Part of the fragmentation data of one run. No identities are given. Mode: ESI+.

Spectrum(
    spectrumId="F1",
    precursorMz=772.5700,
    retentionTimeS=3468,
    mz_array=[184.067, 185.068, 629.678, 630.715, 631.657, 632.287],
    intensity_array=[18, 4, 8, 14, 100, 6]
)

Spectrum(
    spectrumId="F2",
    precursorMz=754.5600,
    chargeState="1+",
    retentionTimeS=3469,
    mz_array=[363.375, 364.367, 365.354, 390.378, 391.352, 392.354, 613.646, 736.650],
    intensity_array=[17, 31, 20, 68, 100, 61, 3, 33]
)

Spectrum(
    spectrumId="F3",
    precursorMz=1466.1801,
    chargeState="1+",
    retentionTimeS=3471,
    mz_array=[720.690, 721.682, 722.706, 734.728, 735.704, 744.719, 745.720, 746.709, 759.705, 760.694],
    intensity_array=[100, 71, 19, 11, 9, 38, 50, 52, 10, 10]
)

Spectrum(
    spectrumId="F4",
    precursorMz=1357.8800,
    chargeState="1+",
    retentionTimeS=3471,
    mz_array=[721.603, 746.978, 747.750, 767.589, 774.806, 829.926, 1066.152, 1066.771, 1083.251, 1155.094],
    intensity_array=[15, 16, 20, 15, 100, 18, 28, 32, 13, 49]
)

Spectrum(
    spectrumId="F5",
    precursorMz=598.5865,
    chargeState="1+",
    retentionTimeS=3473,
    mz_array=[486.434, 514.619, 538.681, 540.706, 542.623, 553.616, 562.792, 580.673, 581.689, 582.658],
    intensity_array=[7, 8, 11, 69, 21, 12, 27, 100, 42, 8]
)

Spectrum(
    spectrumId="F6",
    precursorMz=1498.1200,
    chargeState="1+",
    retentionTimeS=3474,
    mz_array=[603.649, 604.663, 605.611, 744.602, 745.713, 746.670, 752.789, 753.687, 754.701, 771.674],
    intensity_array=[77, 100, 46, 52, 83, 47, 53, 82, 47, 31]
)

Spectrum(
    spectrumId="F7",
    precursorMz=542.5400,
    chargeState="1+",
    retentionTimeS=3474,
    mz_array=[256.263, 257.266, 266.284, 267.287, 268.290, 284.294, 285.298, 286.301, 506.519, 524.530],
    intensity_array=[12, 16, 13, 20, 9, 18, 34, 20, 8, 100]
)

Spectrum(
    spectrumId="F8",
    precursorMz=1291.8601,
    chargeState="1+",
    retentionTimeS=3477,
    mz_array=[532.414, 602.636, 686.313, 759.366, 767.719, 999.864, 1000.822, 1232.351, 1274.442, 1275.895],
    intensity_array=[26, 19, 22, 25, 32, 30, 100, 22, 29, 24]
)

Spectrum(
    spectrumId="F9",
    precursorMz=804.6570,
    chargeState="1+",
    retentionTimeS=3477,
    mz_array=[100.888, 106.916, 124.999, 184.073, 185.077, 186.077, 187.081, 360.183, 366.005, 713.933],
    intensity_array=[3, 3, 4, 100, 23, 13, 3, 5, 3, 3]
)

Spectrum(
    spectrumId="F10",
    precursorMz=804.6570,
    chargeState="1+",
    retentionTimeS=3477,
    mz_array=[184.042, 606.661, 619.879, 620.700, 663.986, 664.727, 746.762, 747.768, 762.647, 787.757],
    intensity_array=[15, 16, 6, 88, 14, 100, 8, 6, 11, 9]
)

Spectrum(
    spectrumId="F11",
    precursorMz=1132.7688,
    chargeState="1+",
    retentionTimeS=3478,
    mz_array=[145.904, 264.269, 289.712, 338.837, 344.723, 408.459, 659.759, 970.677, 1035.991, 1130.727],
    intensity_array=[6, 21, 6, 6, 6, 6, 6, 100, 7, 6]
)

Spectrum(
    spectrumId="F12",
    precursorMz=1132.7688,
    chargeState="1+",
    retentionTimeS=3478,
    mz_array=[605.757, 627.685, 628.770, 645.698, 646.636, 790.542, 808.871, 970.783, 971.868, 1115.003],
    intensity_array=[4, 6, 28, 16, 54, 6, 18, 100, 26, 9]
)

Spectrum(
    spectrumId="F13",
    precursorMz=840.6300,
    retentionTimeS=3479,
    mz_array=[184.033, 185.037, 186.021, 655.693, 742.775],
    intensity_array=[100, 22, 8, 46, 3]
)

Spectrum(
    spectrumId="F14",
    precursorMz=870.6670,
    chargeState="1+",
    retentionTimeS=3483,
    mz_array=[184.073, 307.263, 308.006, 309.279, 424.306, 431.812, 434.193, 574.350, 685.600, 728.848],
    intensity_array=[100, 33, 8, 52, 6, 7, 6, 6, 13, 6]
)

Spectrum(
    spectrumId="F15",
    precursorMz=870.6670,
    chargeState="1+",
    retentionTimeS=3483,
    mz_array=[307.302, 309.279, 490.412, 676.704, 683.796, 684.798, 685.718, 812.709, 852.816, 853.711],
    intensity_array=[11, 19, 7, 10, 7, 14, 100, 39, 17, 8]
)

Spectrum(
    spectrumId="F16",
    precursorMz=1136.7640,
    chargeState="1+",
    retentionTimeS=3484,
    mz_array=[465.720, 534.580, 568.699, 632.923, 669.353, 764.848, 974.878, 1004.461, 1008.569, 1118.998],
    intensity_array=[18, 17, 16, 24, 16, 44, 14, 16, 19, 100]
)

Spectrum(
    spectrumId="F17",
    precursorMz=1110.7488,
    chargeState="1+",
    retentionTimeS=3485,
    mz_array=[498.569, 499.395, 720.641, 768.315, 796.736, 949.053, 1053.443, 1068.177, 1075.282, 1092.942],
    intensity_array=[100, 52, 42, 36, 31, 36, 31, 34, 31, 45]
)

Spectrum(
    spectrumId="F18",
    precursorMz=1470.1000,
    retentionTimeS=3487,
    mz_array=[364.249, 585.613, 603.592, 726.581, 743.692, 744.608, 747.725, 748.671, 749.781, 966.986],
    intensity_array=[14, 4, 100, 48, 6, 74, 4, 5, 4, 15]
)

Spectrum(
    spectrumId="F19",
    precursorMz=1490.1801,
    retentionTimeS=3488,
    mz_array=[720.747, 744.692, 745.770, 746.721, 758.692, 760.752, 770.760, 927.778, 929.818, 1431.251],
    intensity_array=[7, 72, 14, 100, 14, 13, 7, 9, 6, 7]
)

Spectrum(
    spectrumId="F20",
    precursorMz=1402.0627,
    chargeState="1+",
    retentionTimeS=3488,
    mz_array=[313.200, 363.274, 364.254, 535.603, 585.617, 676.519, 708.676, 726.558, 898.954, 948.932],
    intensity_array=[4, 10, 37, 6, 10, 35, 4, 100, 16, 16]
)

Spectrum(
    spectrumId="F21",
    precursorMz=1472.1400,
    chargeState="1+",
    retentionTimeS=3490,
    mz_array=[364.288, 603.650, 604.632, 605.701, 726.630, 727.693, 744.591, 745.687, 746.693, 770.682],
    intensity_array=[24, 69, 100, 41, 40, 26, 54, 83, 65, 25]
)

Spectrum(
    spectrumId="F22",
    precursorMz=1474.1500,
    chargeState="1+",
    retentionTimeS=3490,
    mz_array=[606.822, 629.600, 630.720, 631.722, 705.717, 728.612, 746.784, 747.695, 748.642, 771.761],
    intensity_array=[11, 8, 13, 9, 13, 8, 9, 13, 100, 13]
)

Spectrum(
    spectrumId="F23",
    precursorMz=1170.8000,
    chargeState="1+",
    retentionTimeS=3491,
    mz_array=[666.890, 682.769, 683.893, 684.873, 785.926, 801.913, 845.986, 847.028, 1008.878, 1153.083],
    intensity_array=[26, 33, 41, 37, 26, 30, 39, 72, 72, 100]
)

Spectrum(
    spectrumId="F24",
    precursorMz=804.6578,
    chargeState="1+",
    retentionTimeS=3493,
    mz_array=[184.092, 186.102, 605.605, 619.704, 663.653, 745.694, 746.754, 761.606, 786.877, 787.692],
    intensity_array=[31, 4, 29, 96, 100, 17, 14, 7, 14, 5]
)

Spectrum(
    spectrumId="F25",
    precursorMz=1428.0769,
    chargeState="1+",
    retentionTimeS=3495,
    mz_array=[363.392, 364.316, 390.456, 561.622, 585.664, 702.657, 726.645, 924.861, 948.889, 974.850],
    intensity_array=[13, 35, 9, 13, 13, 63, 100, 20, 13, 8]
)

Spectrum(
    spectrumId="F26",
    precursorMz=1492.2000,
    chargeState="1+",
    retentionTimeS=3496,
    mz_array=[744.763, 745.789, 746.718, 747.703, 760.754, 929.890, 1433.399],
    intensity_array=[5, 7, 100, 11, 16, 8, 3]
)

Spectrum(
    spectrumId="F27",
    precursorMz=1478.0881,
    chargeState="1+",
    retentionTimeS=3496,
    mz_array=[363.311, 364.257, 390.242, 726.632, 727.610, 746.670, 752.693, 753.647, 974.898, 975.905],
    intensity_array=[23, 41, 36, 76, 59, 22, 97, 100, 22, 49]
)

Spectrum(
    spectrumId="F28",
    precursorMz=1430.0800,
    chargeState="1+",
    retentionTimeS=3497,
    mz_array=[364.305, 365.303, 702.679, 703.624, 704.662, 726.690, 727.660, 728.675, 925.897, 926.978],
    intensity_array=[50, 21, 31, 56, 28, 50, 100, 45, 18, 18]
)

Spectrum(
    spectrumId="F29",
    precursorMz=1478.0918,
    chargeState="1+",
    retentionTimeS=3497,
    mz_array=[363.283, 364.239, 390.290, 585.633, 611.606, 726.578, 734.705, 746.744, 752.626, 974.901],
    intensity_array=[14, 13, 26, 7, 13, 61, 5, 7, 100, 35]
)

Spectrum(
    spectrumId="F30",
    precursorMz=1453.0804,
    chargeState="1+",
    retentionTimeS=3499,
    mz_array=[363.297, 364.288, 390.300, 391.376, 702.562, 703.669, 752.654, 753.655, 951.834, 975.893],
    intensity_array=[12, 19, 45, 11, 40, 43, 87, 100, 20, 13]
)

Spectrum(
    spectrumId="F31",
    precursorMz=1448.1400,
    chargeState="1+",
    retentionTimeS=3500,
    mz_array=[603.677, 604.724, 605.629, 702.789, 703.670, 704.772, 744.659, 745.695, 746.660, 968.904],
    intensity_array=[68, 100, 53, 15, 22, 15, 38, 77, 70, 12]
)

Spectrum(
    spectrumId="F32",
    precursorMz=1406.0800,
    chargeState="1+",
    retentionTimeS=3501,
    mz_array=[340.286, 364.274, 365.375, 562.650, 563.656, 702.609, 703.639, 704.645, 925.887, 926.877],
    intensity_array=[12, 36, 19, 17, 10, 84, 100, 60, 24, 26]
)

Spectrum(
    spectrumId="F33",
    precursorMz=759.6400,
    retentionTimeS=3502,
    mz_array=[184.033, 618.621, 741.809],
    intensity_array=[100, 26, 16]
)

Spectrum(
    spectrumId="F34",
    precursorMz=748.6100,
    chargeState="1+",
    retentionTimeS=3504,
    mz_array=[184.004, 184.996, 186.015, 705.543],
    intensity_array=[100, 26, 9, 11]
)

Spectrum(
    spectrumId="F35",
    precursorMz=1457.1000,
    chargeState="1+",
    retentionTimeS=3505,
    mz_array=[364.271, 390.268, 391.276, 702.694, 703.715, 704.622, 752.680, 753.768, 754.648, 755.639],
    intensity_array=[22, 30, 28, 20, 38, 30, 35, 83, 100, 56]
)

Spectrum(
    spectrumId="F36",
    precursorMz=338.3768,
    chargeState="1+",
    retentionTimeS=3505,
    mz_array=[81.076, 109.017, 121.079, 123.123, 135.139, 149.134, 163.193, 247.226, 265.245, 321.370],
    intensity_array=[19, 20, 31, 12, 38, 23, 17, 74, 100, 19]
)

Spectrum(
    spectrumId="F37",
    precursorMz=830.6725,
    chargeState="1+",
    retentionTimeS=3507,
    mz_array=[184.110, 468.389, 645.669, 689.708, 771.925, 772.679, 812.846, 813.720],
    intensity_array=[36, 5, 100, 54, 8, 9, 20, 7]
)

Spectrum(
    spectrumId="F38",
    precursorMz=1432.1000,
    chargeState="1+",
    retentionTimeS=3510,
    mz_array=[390.292, 391.309, 702.622, 703.655, 704.751, 728.642, 729.648, 730.645, 951.933, 952.934],
    intensity_array=[38, 23, 30, 58, 26, 59, 100, 76, 26, 39]
)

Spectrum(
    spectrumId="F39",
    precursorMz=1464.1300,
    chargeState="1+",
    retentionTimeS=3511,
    mz_array=[577.786, 618.590, 702.706, 718.839, 744.797, 746.646, 760.719, 761.821, 762.708, 764.007],
    intensity_array=[5, 9, 11, 9, 9, 9, 9, 17, 100, 8]
)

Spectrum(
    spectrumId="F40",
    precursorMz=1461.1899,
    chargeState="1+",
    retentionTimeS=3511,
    mz_array=[364.387, 617.699, 618.645, 702.552, 703.677, 758.006, 758.695, 759.771, 981.172, 982.080],
    intensity_array=[12, 72, 100, 21, 23, 11, 60, 48, 12, 14]
)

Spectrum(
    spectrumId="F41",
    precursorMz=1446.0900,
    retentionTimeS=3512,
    mz_array=[339.361, 341.393, 364.277, 603.624, 604.307, 702.621, 744.624, 966.913],
    intensity_array=[4, 4, 7, 100, 4, 28, 74, 13]
)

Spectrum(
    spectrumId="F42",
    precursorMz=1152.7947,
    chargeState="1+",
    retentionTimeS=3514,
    mz_array=[648.969, 666.680, 667.325, 828.714, 839.773, 912.069, 989.118, 990.934, 1135.097, 1135.792],
    intensity_array=[27, 100, 9, 16, 11, 14, 10, 26, 17, 15]
)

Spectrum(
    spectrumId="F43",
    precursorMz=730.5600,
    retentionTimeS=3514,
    mz_array=[184.073, 339.290, 340.293, 341.295, 390.277, 391.280, 392.283],
    intensity_array=[14, 62, 100, 56, 10, 15, 11]
)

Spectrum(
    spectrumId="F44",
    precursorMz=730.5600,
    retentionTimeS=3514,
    mz_array=[339.331, 340.352, 341.347, 390.342, 391.335, 392.305, 711.685, 712.679],
    intensity_array=[14, 19, 8, 69, 100, 46, 16, 25]
)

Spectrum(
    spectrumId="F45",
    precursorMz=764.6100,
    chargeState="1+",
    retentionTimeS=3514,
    mz_array=[184.047, 185.031, 186.030],
    intensity_array=[100, 29, 10]
)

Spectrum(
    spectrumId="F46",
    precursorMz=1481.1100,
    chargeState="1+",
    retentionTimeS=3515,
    mz_array=[390.326, 391.395, 728.643, 729.667, 752.643, 753.654, 778.676, 779.788, 977.983, 1001.986],
    intensity_array=[70, 24, 59, 54, 94, 100, 12, 15, 14, 19]
)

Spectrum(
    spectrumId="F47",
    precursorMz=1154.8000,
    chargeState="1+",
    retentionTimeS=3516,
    mz_array=[607.617, 667.686, 668.722, 829.961, 830.982, 990.716, 992.021, 992.942, 1103.168, 1137.019],
    intensity_array=[22, 70, 81, 27, 24, 36, 31, 100, 30, 39]
)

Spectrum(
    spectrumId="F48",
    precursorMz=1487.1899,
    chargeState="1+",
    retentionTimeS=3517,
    mz_array=[390.313, 617.596, 618.748, 728.647, 729.660, 758.761, 759.761, 784.726, 785.772, 1008.036],
    intensity_array=[17, 100, 92, 29, 28, 62, 58, 8, 24, 23]
)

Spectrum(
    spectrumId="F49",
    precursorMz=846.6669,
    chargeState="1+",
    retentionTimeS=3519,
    mz_array=[184.138, 659.722, 660.696, 661.744, 662.839, 705.723, 787.811, 788.719, 811.915, 828.922],
    intensity_array=[6, 9, 10, 100, 3, 5, 3, 60, 3, 7]
)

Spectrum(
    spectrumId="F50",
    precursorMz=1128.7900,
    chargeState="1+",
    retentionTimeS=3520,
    mz_array=[641.230, 642.846, 726.635, 759.904, 804.899, 814.764, 958.164, 966.980, 1070.792, 1111.189],
    intensity_array=[37, 49, 39, 45, 87, 30, 37, 65, 58, 100]
)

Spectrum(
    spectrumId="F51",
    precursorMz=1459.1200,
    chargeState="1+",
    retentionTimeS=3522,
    mz_array=[390.280, 391.284, 588.585, 589.651, 728.668, 729.639, 730.630, 731.615, 978.937, 979.922],
    intensity_array=[34, 40, 13, 14, 59, 85, 100, 36, 26, 19]
)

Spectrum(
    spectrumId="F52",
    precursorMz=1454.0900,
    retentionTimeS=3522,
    mz_array=[363.398, 364.390, 390.297, 702.663, 726.762, 728.679, 751.815, 752.691, 950.924, 975.011],
    intensity_array=[14, 20, 55, 47, 65, 41, 20, 100, 29, 35]
)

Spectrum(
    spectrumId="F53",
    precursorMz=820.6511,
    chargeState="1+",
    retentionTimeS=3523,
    mz_array=[184.068, 633.704, 634.708, 635.673, 679.641, 761.621, 762.730, 777.631, 802.792],
    intensity_array=[21, 3, 5, 25, 100, 18, 8, 5, 27]
)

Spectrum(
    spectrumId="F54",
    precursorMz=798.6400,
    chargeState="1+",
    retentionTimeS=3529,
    mz_array=[184.094, 655.737, 656.802, 657.691, 658.420],
    intensity_array=[69, 8, 14, 100, 5]
)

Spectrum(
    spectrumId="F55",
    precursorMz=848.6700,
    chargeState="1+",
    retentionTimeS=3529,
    mz_array=[184.067, 661.735, 663.640, 665.708, 763.747, 788.718, 789.681, 790.762, 830.694, 831.774],
    intensity_array=[20, 16, 37, 17, 16, 20, 76, 100, 33, 21]
)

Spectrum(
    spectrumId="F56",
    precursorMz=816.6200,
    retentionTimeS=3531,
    mz_array=[184.037, 185.038, 186.024, 631.660],
    intensity_array=[50, 13, 5, 100]
)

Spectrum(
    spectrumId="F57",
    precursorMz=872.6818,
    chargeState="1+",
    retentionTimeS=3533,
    mz_array=[184.079, 564.411, 685.818, 686.889, 687.799, 812.717, 813.866, 814.784, 854.932, 855.766],
    intensity_array=[21, 4, 13, 14, 100, 9, 9, 60, 19, 5]
)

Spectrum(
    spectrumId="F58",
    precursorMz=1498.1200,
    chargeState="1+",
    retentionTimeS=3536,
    mz_array=[364.270, 390.393, 629.660, 655.667, 702.644, 728.687, 770.614, 796.652, 1018.956, 1357.420],
    intensity_array=[4, 12, 100, 80, 8, 31, 82, 57, 26, 3]
)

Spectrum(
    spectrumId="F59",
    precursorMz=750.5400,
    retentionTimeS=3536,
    mz_array=[120.966, 145.998, 164.008, 184.073, 305.284, 441.237, 587.539, 609.521, 707.498, 750.540],
    intensity_array=[26, 8, 71, 6, 8, 13, 25, 25, 100, 36]
)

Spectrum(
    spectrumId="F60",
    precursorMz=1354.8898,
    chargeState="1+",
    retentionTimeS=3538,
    mz_array=[106.877, 149.009, 184.073, 263.330, 337.364, 383.737, 639.158, 1162.774, 1269.817, 1298.749],
    intensity_array=[7, 6, 100, 6, 6, 6, 5, 9, 10, 19]
)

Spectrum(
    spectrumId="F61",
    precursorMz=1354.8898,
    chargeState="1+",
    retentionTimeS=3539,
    mz_array=[566.662, 567.866, 787.784, 788.755, 789.738, 815.772],
    intensity_array=[16, 8, 7, 100, 64, 3]
)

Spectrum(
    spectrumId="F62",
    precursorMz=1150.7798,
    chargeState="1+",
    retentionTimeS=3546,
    mz_array=[316.378, 646.717, 664.757, 784.677, 826.966, 950.249, 988.978, 1035.989, 1132.059, 1133.196],
    intensity_array=[9, 16, 100, 12, 13, 13, 57, 13, 10, 20]
)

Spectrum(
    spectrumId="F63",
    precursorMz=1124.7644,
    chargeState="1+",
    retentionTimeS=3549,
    mz_array=[523.592, 536.427, 538.376, 602.845, 638.763, 644.462, 1068.790, 1079.549, 1107.040, 1108.097],
    intensity_array=[13, 18, 31, 19, 100, 14, 17, 22, 30, 12]
)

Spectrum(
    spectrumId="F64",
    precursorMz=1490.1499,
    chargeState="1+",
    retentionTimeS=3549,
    mz_array=[341.408, 579.710, 629.632, 630.667, 720.631, 746.768, 759.766, 770.661, 771.506, 788.689],
    intensity_array=[8, 67, 80, 9, 34, 14, 6, 100, 8, 71]
)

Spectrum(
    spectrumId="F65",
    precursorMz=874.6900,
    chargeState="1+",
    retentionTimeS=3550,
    mz_array=[180.121, 184.073, 185.078, 219.949, 246.087, 423.489, 428.041, 769.642, 779.208, 839.869],
    intensity_array=[8, 100, 11, 6, 14, 6, 6, 6, 6, 7]
)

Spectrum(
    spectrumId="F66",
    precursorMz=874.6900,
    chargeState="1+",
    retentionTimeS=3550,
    mz_array=[184.007, 689.691, 788.815, 789.785, 814.807, 815.715, 816.812, 839.759, 856.913, 857.725],
    intensity_array=[7, 100, 42, 94, 9, 16, 37, 6, 25, 8]
)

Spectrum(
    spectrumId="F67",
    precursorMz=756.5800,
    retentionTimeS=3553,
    mz_array=[146.982, 184.073, 365.304, 366.308, 367.311, 390.275, 391.280, 392.281, 573.486, 738.572],
    intensity_array=[7, 100, 49, 93, 60, 6, 13, 6, 6, 5]
)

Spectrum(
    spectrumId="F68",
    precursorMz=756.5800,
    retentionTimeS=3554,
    mz_array=[365.379, 366.357, 367.343, 390.334, 391.325, 392.330, 615.666, 697.621, 738.693],
    intensity_array=[16, 28, 17, 62, 100, 55, 3, 5, 36]
)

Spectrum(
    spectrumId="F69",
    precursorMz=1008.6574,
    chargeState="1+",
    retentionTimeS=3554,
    mz_array=[404.170, 432.116, 698.540, 814.837, 872.921, 948.402, 950.968, 973.144, 990.941, 991.827],
    intensity_array=[13, 17, 11, 100, 13, 19, 18, 11, 64, 17]
)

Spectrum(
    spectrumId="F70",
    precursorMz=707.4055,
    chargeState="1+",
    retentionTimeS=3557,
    mz_array=[184.088, 322.067, 333.413, 351.383, 351.995, 565.709, 609.653, 688.829, 690.309],
    intensity_array=[17, 35, 26, 100, 4, 4, 6, 5, 69]
)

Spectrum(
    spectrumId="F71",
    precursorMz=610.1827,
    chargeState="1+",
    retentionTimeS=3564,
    mz_array=[149.045, 221.084, 239.095, 281.051, 285.010, 299.062, 355.070, 400.985, 415.037, 418.996],
    intensity_array=[17, 27, 16, 13, 28, 21, 100, 11, 11, 8]
)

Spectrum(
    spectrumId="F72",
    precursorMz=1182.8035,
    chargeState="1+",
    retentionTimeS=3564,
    mz_array=[679.032, 696.824, 858.921, 900.979, 984.309, 1020.953, 1106.928, 1122.027, 1124.924, 1165.179],
    intensity_array=[23, 100, 44, 22, 23, 95, 45, 22, 36, 42]
)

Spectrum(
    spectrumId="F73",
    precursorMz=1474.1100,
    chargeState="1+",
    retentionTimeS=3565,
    mz_array=[364.259, 390.269, 605.609, 629.680, 630.712, 728.645, 746.570, 770.615, 771.646, 968.884],
    intensity_array=[6, 6, 100, 5, 5, 35, 54, 5, 8, 9]
)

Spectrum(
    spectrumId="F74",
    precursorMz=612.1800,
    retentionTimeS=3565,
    mz_array=[149.045, 221.084, 239.095, 285.010, 287.007, 299.062, 301.059, 355.070, 356.071, 357.068],
    intensity_array=[33, 37, 19, 39, 31, 22, 19, 63, 40, 100]
)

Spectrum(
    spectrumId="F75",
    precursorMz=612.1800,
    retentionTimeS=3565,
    mz_array=[221.108, 281.085, 283.104, 355.152, 356.140, 357.090, 371.114, 373.108, 579.185, 595.162],
    intensity_array=[6, 6, 4, 77, 65, 100, 4, 5, 9, 5]
)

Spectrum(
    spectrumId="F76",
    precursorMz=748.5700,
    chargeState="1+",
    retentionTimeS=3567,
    mz_array=[184.082, 605.684, 606.709, 607.644, 608.265],
    intensity_array=[12, 8, 12, 100, 5]
)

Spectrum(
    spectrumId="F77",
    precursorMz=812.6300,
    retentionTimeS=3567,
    mz_array=[184.019, 185.033, 627.629, 629.727, 752.747, 753.641, 754.732, 794.756],
    intensity_array=[100, 7, 4, 3, 3, 16, 9, 12]
)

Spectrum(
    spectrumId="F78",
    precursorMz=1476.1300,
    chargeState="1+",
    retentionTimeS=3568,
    mz_array=[605.653, 606.668, 607.672, 728.690, 729.684, 730.737, 746.645, 747.670, 748.630, 971.122],
    intensity_array=[77, 100, 40, 27, 45, 24, 37, 61, 37, 9]
)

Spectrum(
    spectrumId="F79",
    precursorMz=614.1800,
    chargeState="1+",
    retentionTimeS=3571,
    mz_array=[149.045, 221.084, 223.080, 287.007, 301.059, 355.070, 356.070, 357.067, 358.068, 359.065],
    intensity_array=[26, 23, 25, 39, 27, 22, 27, 100, 46, 60]
)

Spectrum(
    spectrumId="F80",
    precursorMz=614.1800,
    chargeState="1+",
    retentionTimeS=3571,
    mz_array=[223.037, 283.098, 355.073, 356.101, 357.069, 358.067, 359.075, 373.129, 581.223, 597.242],
    intensity_array=[4, 5, 17, 24, 100, 47, 66, 5, 12, 7]
)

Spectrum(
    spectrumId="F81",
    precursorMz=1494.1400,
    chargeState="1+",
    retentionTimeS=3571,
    mz_array=[95.086, 106.878, 184.073, 265.253, 605.548, 606.552, 607.555, 1158.363, 1259.932, 1298.015],
    intensity_array=[6, 5, 24, 8, 65, 100, 52, 4, 5, 5]
)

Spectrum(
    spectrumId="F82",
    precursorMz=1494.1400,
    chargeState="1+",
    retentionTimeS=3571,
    mz_array=[605.664, 606.649, 607.619, 746.629, 747.674, 748.663],
    intensity_array=[72, 100, 46, 42, 65, 36]
)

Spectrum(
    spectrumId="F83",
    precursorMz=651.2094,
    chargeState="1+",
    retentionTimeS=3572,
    mz_array=[576.765, 590.607, 591.612, 593.531, 595.560, 605.704, 615.628, 632.719, 633.682, 634.568],
    intensity_array=[11, 16, 27, 19, 48, 13, 13, 100, 99, 28]
)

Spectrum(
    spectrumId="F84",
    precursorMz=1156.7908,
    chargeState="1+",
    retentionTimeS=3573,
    mz_array=[652.750, 668.813, 670.902, 786.778, 787.805, 814.696, 832.790, 994.952, 1096.813, 1139.053],
    intensity_array=[29, 18, 60, 24, 67, 18, 28, 100, 34, 42]
)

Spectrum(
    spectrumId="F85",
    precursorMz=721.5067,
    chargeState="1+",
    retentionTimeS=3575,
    mz_array=[184.041, 185.101, 280.317, 294.350, 580.692, 581.740, 607.671, 663.524, 704.866, 705.653],
    intensity_array=[100, 30, 9, 7, 6, 12, 10, 89, 8, 14]
)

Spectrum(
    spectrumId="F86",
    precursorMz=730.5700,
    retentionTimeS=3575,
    mz_array=[364.288, 365.288, 366.321, 390.291, 391.299, 392.294, 393.318, 589.632, 711.633, 712.654],
    intensity_array=[61, 87, 57, 39, 58, 71, 59, 100, 33, 48]
)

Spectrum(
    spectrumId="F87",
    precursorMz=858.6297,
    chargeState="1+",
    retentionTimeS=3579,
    mz_array=[194.987, 196.103, 673.694],
    intensity_array=[17, 100, 37]
)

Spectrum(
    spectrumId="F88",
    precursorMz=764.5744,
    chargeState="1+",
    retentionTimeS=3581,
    mz_array=[184.043, 185.029, 264.236, 444.372, 584.643, 586.683, 602.623, 663.579, 664.534, 665.543],
    intensity_array=[35, 8, 42, 5, 100, 7, 25, 18, 10, 39]
)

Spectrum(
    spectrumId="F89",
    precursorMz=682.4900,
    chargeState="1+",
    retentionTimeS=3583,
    mz_array=[143.168, 194.251, 373.340, 374.312, 420.441, 589.630, 626.432, 647.228, 664.817, 665.656],
    intensity_array=[8, 16, 7, 7, 9, 11, 20, 10, 46, 100]
)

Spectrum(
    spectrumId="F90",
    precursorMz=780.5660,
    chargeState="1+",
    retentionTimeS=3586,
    mz_array=[390.375, 391.387, 392.287, 416.422, 419.420, 420.466, 639.694, 663.672, 721.685, 762.774],
    intensity_array=[100, 81, 14, 20, 17, 17, 61, 19, 13, 35]
)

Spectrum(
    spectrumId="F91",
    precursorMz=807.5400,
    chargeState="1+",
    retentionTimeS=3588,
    mz_array=[142.122, 143.125, 184.073, 185.077, 186.077, 439.165, 495.250, 530.779, 551.313, 663.142],
    intensity_array=[11, 7, 100, 22, 10, 4, 5, 4, 6, 4]
)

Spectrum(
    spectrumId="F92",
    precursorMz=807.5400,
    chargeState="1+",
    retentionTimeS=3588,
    mz_array=[184.085, 185.152, 186.187, 622.557, 627.829, 665.780, 666.759, 748.568, 758.399, 790.093],
    intensity_array=[95, 37, 12, 11, 8, 14, 100, 13, 9, 14]
)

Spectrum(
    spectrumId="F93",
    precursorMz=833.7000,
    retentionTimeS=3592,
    mz_array=[184.030, 185.003, 186.018, 774.744, 815.781],
    intensity_array=[100, 32, 10, 3, 12]
)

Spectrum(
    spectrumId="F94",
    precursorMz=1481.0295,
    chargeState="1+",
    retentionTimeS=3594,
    mz_array=[366.044, 390.359, 462.334, 728.726, 734.858, 736.708, 754.086, 754.746, 781.729, 1003.082],
    intensity_array=[27, 21, 27, 94, 31, 19, 25, 100, 23, 32]
)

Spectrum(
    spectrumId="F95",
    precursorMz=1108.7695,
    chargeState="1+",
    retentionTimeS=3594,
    mz_array=[550.337, 604.706, 621.810, 622.786, 770.668, 782.864, 784.597, 825.407, 947.065, 1090.897],
    intensity_array=[9, 30, 26, 36, 10, 8, 9, 10, 38, 100]
)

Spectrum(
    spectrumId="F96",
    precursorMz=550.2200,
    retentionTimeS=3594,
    mz_array=[221.052, 236.232, 264.273, 265.259, 295.073, 369.137, 443.186, 519.631, 531.608, 533.049],
    intensity_array=[28, 6, 44, 50, 18, 26, 16, 13, 100, 99]
)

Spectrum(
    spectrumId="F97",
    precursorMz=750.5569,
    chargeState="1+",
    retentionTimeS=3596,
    mz_array=[361.315, 390.432, 485.404, 607.738, 608.715, 609.695, 663.648, 664.403, 707.537, 708.444],
    intensity_array=[16, 33, 17, 55, 15, 92, 100, 15, 100, 19]
)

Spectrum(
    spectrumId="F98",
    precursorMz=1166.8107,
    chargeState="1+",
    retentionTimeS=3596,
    mz_array=[662.852, 680.749, 736.609, 775.739, 842.850, 1004.910, 1132.076, 1135.764, 1148.857, 1149.935],
    intensity_array=[11, 100, 17, 21, 48, 41, 12, 17, 54, 20]
)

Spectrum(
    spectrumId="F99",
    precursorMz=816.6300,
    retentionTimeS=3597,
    mz_array=[184.081, 185.042, 186.098, 631.661, 632.620],
    intensity_array=[50, 11, 7, 100, 3]
)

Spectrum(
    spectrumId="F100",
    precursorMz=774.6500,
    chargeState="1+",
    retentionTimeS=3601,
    mz_array=[184.090, 185.074, 631.700, 632.729, 633.677, 634.361, 756.783],
    intensity_array=[83, 10, 9, 13, 100, 3, 13]
)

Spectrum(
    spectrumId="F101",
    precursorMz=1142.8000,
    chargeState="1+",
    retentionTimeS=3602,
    mz_array=[522.684, 540.469, 638.644, 654.677, 655.330, 656.697, 815.691, 980.957, 1044.951, 1125.080],
    intensity_array=[18, 100, 19, 18, 33, 80, 17, 67, 20, 98]
)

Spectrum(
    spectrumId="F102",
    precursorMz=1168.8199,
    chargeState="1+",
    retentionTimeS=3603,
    mz_array=[680.666, 681.881, 799.942, 843.955, 844.913, 1005.534, 1007.173, 1124.429, 1151.159, 1152.154],
    intensity_array=[44, 65, 38, 40, 44, 32, 100, 32, 67, 33]
)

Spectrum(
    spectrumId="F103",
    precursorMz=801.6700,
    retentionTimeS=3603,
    mz_array=[184.005, 185.012, 186.038, 660.695, 783.736],
    intensity_array=[100, 28, 11, 3, 31]
)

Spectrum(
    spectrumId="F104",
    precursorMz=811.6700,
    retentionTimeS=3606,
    mz_array=[184.047, 184.849, 628.683, 670.691, 751.842, 752.671, 793.804],
    intensity_array=[100, 5, 4, 27, 4, 28, 26]
)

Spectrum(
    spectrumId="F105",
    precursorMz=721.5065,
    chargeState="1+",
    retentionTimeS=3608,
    mz_array=[184.094, 185.075, 499.587, 578.756, 579.713, 580.698, 664.582, 702.629, 703.860],
    intensity_array=[100, 10, 3, 3, 12, 23, 10, 4, 11]
)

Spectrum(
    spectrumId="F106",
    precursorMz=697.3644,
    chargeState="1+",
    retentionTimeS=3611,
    mz_array=[305.327, 323.365, 340.027, 678.860, 679.774, 680.438],
    intensity_array=[17, 100, 25, 5, 16, 59]
)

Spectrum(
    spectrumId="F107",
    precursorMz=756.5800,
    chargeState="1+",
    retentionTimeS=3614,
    mz_array=[364.348, 365.325, 366.304, 391.414, 392.379, 393.379, 394.333, 615.672, 737.724, 738.698],
    intensity_array=[76, 100, 48, 22, 42, 33, 3, 12, 3, 36]
)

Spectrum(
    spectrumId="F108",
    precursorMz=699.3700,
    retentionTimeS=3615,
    mz_array=[305.308, 307.379, 323.282, 324.342, 325.317, 340.025, 340.998, 342.016, 681.321, 682.366],
    intensity_array=[11, 4, 63, 30, 35, 9, 7, 15, 26, 100]
)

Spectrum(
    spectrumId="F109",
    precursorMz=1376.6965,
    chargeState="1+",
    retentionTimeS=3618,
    mz_array=[599.499, 675.936, 856.151, 1002.747, 1009.377, 1011.951, 1138.058, 1174.131],
    intensity_array=[19, 30, 27, 25, 100, 78, 68, 95]
)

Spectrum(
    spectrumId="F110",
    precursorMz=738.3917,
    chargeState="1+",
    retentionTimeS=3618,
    mz_array=[264.269, 266.284, 267.287, 268.291, 294.315, 295.319],
    intensity_array=[4, 100, 88, 15, 5, 8]
)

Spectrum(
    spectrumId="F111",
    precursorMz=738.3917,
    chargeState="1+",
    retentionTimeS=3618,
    mz_array=[266.283, 267.278, 268.306, 294.277, 295.339, 607.556, 663.495, 694.314, 695.487, 720.466],
    intensity_array=[100, 83, 12, 10, 7, 6, 94, 12, 15, 6]
)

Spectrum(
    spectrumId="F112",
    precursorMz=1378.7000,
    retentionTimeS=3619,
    mz_array=[1014.948, 1177.058, 1338.082],
    intensity_array=[100, 55, 8]
)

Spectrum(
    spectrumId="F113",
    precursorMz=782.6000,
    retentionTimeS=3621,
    mz_array=[390.334, 391.330, 392.299, 393.313, 641.673, 723.683, 763.703, 764.765],
    intensity_array=[64, 100, 75, 20, 18, 10, 6, 31]
)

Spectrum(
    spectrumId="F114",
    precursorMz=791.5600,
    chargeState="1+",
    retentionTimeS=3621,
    mz_array=[184.073, 185.077, 186.077, 264.269],
    intensity_array=[100, 32, 21, 4]
)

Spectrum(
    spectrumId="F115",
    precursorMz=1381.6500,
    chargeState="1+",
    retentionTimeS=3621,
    mz_array=[403.886, 734.925, 1015.751, 1043.396, 1177.833, 1233.564, 1269.958, 1298.691, 1309.367, 1309.564],
    intensity_array=[32, 42, 100, 32, 54, 53, 43, 51, 33, 34]
)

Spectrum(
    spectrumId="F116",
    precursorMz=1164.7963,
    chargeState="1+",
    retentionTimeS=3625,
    mz_array=[587.285, 642.669, 678.558, 721.612, 768.580, 986.876, 1002.915, 1003.768, 1121.908, 1146.974],
    intensity_array=[17, 10, 14, 17, 11, 14, 100, 23, 15, 47]
)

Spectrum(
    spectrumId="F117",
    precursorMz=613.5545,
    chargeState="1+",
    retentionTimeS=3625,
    mz_array=[279.254, 315.278, 356.187, 357.082, 358.081, 445.406, 501.464, 557.448, 594.706, 595.659],
    intensity_array=[87, 11, 14, 22, 22, 12, 19, 73, 35, 100]
)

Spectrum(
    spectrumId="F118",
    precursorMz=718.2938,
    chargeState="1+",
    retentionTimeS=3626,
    mz_array=[184.078, 364.306, 365.318, 378.347, 379.353, 392.363, 393.345, 577.635, 699.704, 700.759],
    intensity_array=[23, 6, 6, 19, 20, 7, 8, 100, 13, 6]
)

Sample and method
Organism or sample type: Homo sapiens
Acquired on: LTQ Orbitrap Velos
Extract: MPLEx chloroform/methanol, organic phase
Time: 36 h
Material: primary human airway epithelial cells
Method: lipidomics, positive mode, LTQ Orbitrap Velos, HSS T3 column
Treatment: mock infection
Dataset: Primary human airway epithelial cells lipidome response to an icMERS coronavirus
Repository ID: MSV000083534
